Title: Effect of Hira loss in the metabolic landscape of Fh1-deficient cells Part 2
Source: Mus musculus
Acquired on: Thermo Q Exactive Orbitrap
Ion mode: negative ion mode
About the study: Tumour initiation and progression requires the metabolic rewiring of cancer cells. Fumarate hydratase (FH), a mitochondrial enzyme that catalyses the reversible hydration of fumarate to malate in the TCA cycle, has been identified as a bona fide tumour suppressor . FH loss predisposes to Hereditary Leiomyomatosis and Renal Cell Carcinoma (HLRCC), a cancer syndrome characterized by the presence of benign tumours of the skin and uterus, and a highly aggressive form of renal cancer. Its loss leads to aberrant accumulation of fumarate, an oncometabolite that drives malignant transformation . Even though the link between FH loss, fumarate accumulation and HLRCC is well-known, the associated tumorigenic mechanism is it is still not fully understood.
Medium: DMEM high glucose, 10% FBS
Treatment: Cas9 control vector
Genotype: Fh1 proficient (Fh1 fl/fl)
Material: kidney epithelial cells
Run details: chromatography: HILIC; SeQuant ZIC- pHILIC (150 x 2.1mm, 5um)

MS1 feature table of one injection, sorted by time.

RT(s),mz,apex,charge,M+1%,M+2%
1059,330.881,2.3e5,-,-,-
1059,146.966,1.2e5,-,-,-
1059,266.929,1.0e5,-,-,-
1059,312.012,9.9e4,-,-,-
1059,372.894,9.3e4,-,-,-
1060,116.929,7.0e5,-,-,-
1060,166.957,5.6e5,-,-,-
1060,370.873,2.6e5,-,-,-
1060,436.845,2.6e5,-,-,-
1060,376.866,1.7e5,-,-,-
1060,670.756,1.2e5,-,-,-
1060,564.791,1.1e5,-,-,-
1061,588.794,1.3e5,-,-,-
1061,449.844,1.0e5,-,-,-
1061,323.883,9.1e4,-,-,-
1063,89.025,7.7e5,-,-,-
1064,134.986,8.2e4,-,-,-
1065,142.051,9.6e4,-,-,-
1068,213.971,1.9e5,-,-,-
1069,458.827,2.8e5,-,-,-
1070,185.971,7.3e5,-,-,-
1070,162.952,7.2e5,-,-,-
1070,145.979,6.7e5,-,-,-
1070,82.973,4.0e5,-,-,-
1070,376.866,3.7e5,-,-,-
1070,747.790,3.0e5,-,-,-
1070,230.947,3.0e5,-,-,-
1070,396.862,2.9e5,-,-,-
1070,185.976,2.3e5,-,-,-
1070,162.943,1.4e5,-,-,-
1070,124.983,1.4e5,-,-,-
1071,99.006,8.1e5,-,-,-
1071,754.082,4.7e5,-,-,-
1071,833.743,4.4e5,-,-,-
1071,286.891,4.3e5,-,-,-
1071,663.807,4.3e5,-,-,-
1071,454.352,3.7e5,-,-,-
1071,315.402,3.7e5,-,-,-
1071,694.804,3.2e5,-,-,-
1071,183.984,3.2e5,-,-,-
